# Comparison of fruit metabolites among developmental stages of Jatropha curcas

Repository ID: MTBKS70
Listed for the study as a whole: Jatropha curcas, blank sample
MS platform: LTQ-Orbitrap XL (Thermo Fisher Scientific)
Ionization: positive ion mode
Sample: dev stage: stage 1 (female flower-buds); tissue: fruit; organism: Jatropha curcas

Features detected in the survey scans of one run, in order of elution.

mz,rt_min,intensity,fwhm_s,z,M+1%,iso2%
196.878,5.59,2.4e5,8,-,-,-
886.542,5.59,1.9e5,6,-,-,-
448.762,5.59,1.9e5,6,-,-,-
884.544,5.59,1.8e5,8,-,-,-
532.723,5.59,1.7e5,6,-,-,-
616.685,5.59,1.7e5,8,-,-,-
968.505,5.59,1.3e5,6,-,-,-
700.646,5.59,1.3e5,6,-,-,-
630.674,5.59,1.1e5,11,1,48,-
784.608,5.59,1.1e5,6,-,-,-
970.504,5.59,1.1e5,6,-,-,-
206.882,5.59,9.7e4,15,-,-,-
206.890,5.59,9.6e4,16,-,-,-
366.799,5.59,9.3e4,5,-,-,-
1054.462,5.59,8.7e4,15,-,-,-
432.746,5.62,8.6e5,6,-,-,-
382.773,5.62,8.6e5,8,-,-,-
632.659,5.62,8.5e5,8,-,-,-
310.829,5.62,6.9e5,11,-,-,-
176.894,5.62,6.5e5,10,-,-,-
466.734,5.62,6.3e5,8,-,-,-
516.707,5.62,6.2e5,6,-,-,-
550.695,5.62,5.2e5,8,-,-,-
722.587,5.62,5.0e5,6,-,-,-
554.663,5.62,4.5e5,6,-,-,-
806.548,5.62,4.4e5,6,-,-,-
634.657,5.62,4.2e5,8,-,-,-
600.669,5.62,3.6e5,6,-,-,-
470.702,5.62,3.6e5,6,-,-,-
724.584,5.62,3.3e5,6,-,-,-
638.625,5.62,3.1e5,6,-,-,-
350.783,5.62,3.1e5,5,-,-,-
890.509,5.62,3.1e5,6,-,-,-
434.744,5.62,3.0e5,6,-,-,-
684.630,5.62,3.0e5,6,-,-,-
808.546,5.62,2.9e5,6,-,-,-
556.661,5.62,2.6e5,6,-,-,-
518.706,5.62,2.4e5,6,-,-,-
484.718,5.62,2.2e5,5,-,-,-
602.667,5.62,2.0e5,6,-,-,-
418.731,5.62,1.9e5,8,-,-,-
194.033,5.62,1.5e5,11,-,-,-
342.819,5.62,1.4e5,6,-,-,-
312.827,5.62,1.4e5,10,-,-,-
677.623,5.62,1.3e5,8,-,-,-
158.922,5.62,1.3e5,6,-,-,-
384.771,5.62,1.2e5,8,-,-,-
468.732,5.62,1.1e5,8,-,-,-
258.857,5.62,1.1e5,6,-,-,-
636.654,5.62,1.1e5,6,-,-,-
552.693,5.62,1.0e5,6,-,-,-
122.928,5.62,8.8e4,16,-,-,-
420.729,5.62,8.7e4,6,-,-,-
216.848,5.62,8.6e4,6,-,-,-
231.989,5.62,8.5e4,18,-,-,-
416.772,5.62,8.3e4,6,-,-,-
338.186,5.64,6.5e5,5,-,-,-
334.992,5.64,4.8e5,6,-,-,-
297.036,5.64,2.5e5,6,-,-,-
246.181,5.67,7.4e5,7,-,-,-
349.008,5.67,4.5e5,7,-,-,-
311.052,5.67,4.0e5,7,-,-,-
286.784,5.67,2.4e5,7,-,-,-
176.116,5.67,2.2e5,7,-,-,-
215.073,5.67,2.0e5,7,-,-,-
175.144,5.67,1.5e5,5,-,-,-
170.092,5.70,5.6e5,10,1,8,-
114.893,5.70,4.7e5,7,-,-,-
384.761,5.70,1.5e5,7,-,-,-
446.761,5.70,1.4e5,10,-,-,-
201.993,5.70,1.0e5,8,-,-,-
204.870,5.70,8.7e4,8,-,-,-
156.077,5.73,3.5e5,15,-,-,-
198.124,5.73,2.8e5,7,-,-,-
208.972,5.73,2.4e5,5,-,-,-
166.914,5.73,2.2e5,8,-,-,-
272.873,5.73,1.8e5,10,-,-,-
354.959,5.73,1.5e5,7,-,-,-
268.102,5.73,1.3e5,8,-,-,-
306.058,5.73,1.1e5,10,-,-,-
304.150,5.76,7.1e5,10,1,12,-
130.050,5.76,6.0e5,5,-,-,-
381.079,5.76,5.1e5,8,-,-,-
209.956,5.76,3.7e5,7,-,-,-
345.889,5.76,3.0e5,7,-,-,-
265.112,5.76,2.9e5,8,-,-,-
399.090,5.76,2.8e5,7,-,-,-
188.067,5.76,2.2e5,6,-,-,-
286.956,5.76,1.9e5,8,-,-,-
298.993,5.76,1.9e5,8,-,-,-
188.032,5.76,1.7e5,6,-,-,-
379.038,5.76,1.6e5,12,-,-,-
306.949,5.76,1.5e5,7,-,-,-
579.072,5.76,1.5e5,8,-,-,-
557.111,5.76,1.3e5,10,-,-,-
163.071,5.76,1.2e5,7,-,-,-
448.166,5.76,1.1e5,8,-,-,-
164.055,5.76,1.1e5,8,-,-,-
341.029,5.76,1.0e5,8,-,-,-
174.886,5.76,9.8e4,7,-,-,-
172.001,5.78,4.9e5,6,-,-,-
103.112,5.78,4.4e5,15,-,-,-
608.203,5.78,3.4e5,8,1,24,-
395.059,5.78,3.2e5,21,1,12,-
216.063,5.78,2.5e5,8,-,-,-
307.933,5.78,2.3e5,8,-,-,-
677.049,5.78,1.8e5,10,1,14,-
560.182,5.78,1.7e5,6,-,-,-
635.214,5.78,1.1e5,8,-,-,-
254.019,5.78,1.0e5,8,-,-,-
598.138,5.78,1.0e5,11,-,-,-
187.126,5.78,8.2e4,15,-,-,-
279.047,5.81,7.0e5,6,-,-,-
181.071,5.81,5.3e5,8,-,-,-
397.074,5.81,3.7e5,11,1,14,-
104.107,5.81,3.0e5,6,-,-,-
492.156,5.81,3.0e5,6,-,-,-
241.128,5.81,2.7e5,8,-,-,-
476.161,5.81,2.5e5,6,-,-,-
277.139,5.81,2.0e5,10,-,-,-
490.140,5.81,1.7e5,10,-,-,-
394.074,5.81,1.3e5,6,-,-,-
259.129,5.81,1.3e5,6,-,-,-
391.284,5.81,1.0e5,16,-,-,-
109.028,5.81,9.8e4,6,-,-,-
156.042,5.81,9.6e4,10,-,-,-
234.108,5.81,9.6e4,10,-,-,-
247.058,5.81,9.3e4,8,-,-,-
285.014,5.81,8.8e4,10,-,-,-
137.063,5.81,8.3e4,8,-,-,-
131.053,5.84,5.8e5,5,1,10,-
120.065,5.84,5.3e5,8,-,-,-
252.144,5.84,4.7e5,10,1,10,-
140.011,5.84,2.7e5,8,-,-,-
113.000,5.84,2.6e5,11,-,-,-
320.965,5.84,2.4e5,7,-,-,-
418.942,5.84,1.8e5,7,-,-,-
159.042,5.84,1.5e5,10,-,-,-
258.145,5.84,1.3e5,8,-,-,-
222.988,5.84,1.1e5,11,-,-,-
189.135,5.84,1.0e5,8,-,-,-
147.065,5.84,9.3e4,10,-,-,-
148.074,5.87,6.6e5,11,-,-,-
331.101,5.87,3.5e5,8,-,-,-
101.071,5.87,3.3e5,8,-,-,-
167.022,5.87,3.0e5,10,-,-,-
505.187,5.87,2.9e5,10,-,-,-
527.055,5.87,1.8e5,7,-,-,-
429.078,5.87,1.8e5,8,-,-,-
172.072,5.87,1.3e5,10,-,-,-
813.299,5.87,1.3e5,8,-,-,-
404.140,5.87,9.4e4,8,-,-,-
706.251,5.87,8.8e4,8,-,-,-
811.283,5.87,8.8e4,7,-,-,-
169.058,5.87,8.7e4,10,-,-,-
168.006,5.87,8.6e4,10,-,-,-
132.065,5.89,6.0e5,5,-,-,-
147.072,5.89,4.1e5,10,-,-,-
503.172,5.89,3.6e5,8,1,21,-
147.068,5.89,2.7e5,8,-,-,-
147.085,5.89,2.5e5,7,-,-,-
537.192,5.89,2.4e5,7,-,-,-
236.160,5.89,2.2e5,7,-,-,-
147.070,5.89,2.2e5,8,-,-,-
147.069,5.89,1.8e5,10,-,-,-
291.130,5.89,1.6e5,10,-,-,-
592.208,5.89,1.2e5,10,-,-,-
393.127,5.89,1.1e5,8,-,-,-
147.090,5.89,1.0e5,10,-,-,-
147.062,5.89,8.6e4,8,-,-,-
147.080,5.92,6.9e5,10,-,-,-
253.092,5.92,2.2e5,8,-,-,-
147.083,5.92,2.1e5,8,-,-,-
665.225,5.92,1.4e5,8,-,-,-
687.186,5.92,1.0e5,10,-,-,-
601.138,5.92,8.3e4,24,-,-,-
102.055,5.95,7.3e5,62,-,-,-
250.140,5.95,4.5e5,8,-,-,-
622.219,5.95,4.1e5,8,1,30,-
489.193,5.95,2.7e5,14,1,24,-
309.058,5.95,2.2e5,13,-,-,-
290.064,5.95,1.8e5,9,-,-,-
130.047,5.95,1.3e5,12,-,-,-
222.029,5.95,1.2e5,8,-,-,-
1043.271,5.95,1.1e5,12,1,45,-
297.202,5.97,4.6e5,6,-,-,-
206.102,5.97,3.0e5,9,-,-,-
462.182,5.97,3.0e5,11,1,17,-
170.058,5.97,2.9e5,9,-,-,-
460.166,5.97,2.6e5,8,-,-,-
355.171,5.97,1.4e5,6,-,-,-
261.144,5.97,1.1e5,6,-,-,-
374.166,5.97,8.9e4,8,-,-,-
446.187,6.00,8.5e5,8,1,16,-
207.134,6.00,3.6e5,6,-,-,-
284.134,6.00,2.5e5,8,-,-,-
608.239,6.00,2.5e5,8,1,27,-
636.235,6.00,2.4e5,9,1,27,-
186.016,6.00,1.2e5,6,-,-,-
300.129,6.00,1.2e5,9,-,-,-
